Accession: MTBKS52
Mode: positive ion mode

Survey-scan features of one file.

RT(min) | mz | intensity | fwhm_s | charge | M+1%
16.79 | 751.524 | 2.9e1 | 4 | - | -
16.79 | 707.498 | 2.5e1 | 4 | - | -
16.79 | 559.490 | 2.4e1 | 9 | - | -
16.79 | 494.472 | 2.4e1 | 10 | - | -
16.79 | 727.593 | 1.5e1 | 6 | - | -
16.79 | 720.602 | 1.4e1 | 5 | - | -
16.79 | 335.276 | 1.3e1 | 3 | - | -
16.79 | 408.361 | 1.1e1 | 5 | - | -
16.79 | 686.643 | 5.1e1 | 5 | - | -
16.79 | 666.675 | 5.0e1 | 3 | - | -
16.79 | 579.565 | 4.9e1 | 14 | - | -
16.79 | 588.540 | 4.9e1 | 7 | - | -
16.79 | 523.492 | 3.2e1 | 5 | - | -
16.79 | 720.734 | 3.1e1 | 5 | - | -
16.79 | 103.958 | 2.6e1 | 10 | - | -
16.79 | 279.162 | 1.8e1 | 5 | - | -
16.79 | 506.462 | 1.8e1 | 4 | - | -
16.79 | 459.320 | 1.6e1 | 4 | - | -
16.80 | 644.612 | 5.8e1 | 11 | - | -
16.80 | 609.614 | 5.0e1 | 4 | - | -
16.80 | 567.561 | 4.2e1 | 7 | - | -
16.80 | 665.665 | 3.9e1 | 12 | - | -
16.80 | 510.495 | 3.6e1 | 6 | - | -
16.80 | 436.345 | 3.3e1 | 7 | - | -
16.80 | 217.106 | 3.0e1 | 5 | - | -
16.80 | 669.609 | 2.9e1 | 4 | - | -
16.80 | 653.676 | 2.8e1 | 7 | - | -
16.80 | 532.484 | 2.8e1 | 8 | - | -
16.80 | 701.665 | 2.5e1 | 3 | - | -
16.80 | 341.277 | 1.9e1 | 4 | - | -
16.80 | 407.333 | 1.9e1 | 3 | - | -
16.81 | 593.583 | 5.3e1 | 5 | - | -
16.81 | 702.687 | 4.6e1 | 6 | - | -
16.81 | 525.520 | 4.3e1 | 6 | - | -
16.81 | 173.082 | 1.2e1 | 6 | - | -
16.82 | 574.527 | 4.1e1 | 3 | - | -
16.82 | 535.505 | 3.4e1 | 3 | - | -
16.82 | 695.622 | 2.8e1 | 4 | - | -
16.82 | 544.482 | 2.6e1 | 6 | - | -
16.82 | 726.678 | 2.1e1 | 6 | - | -
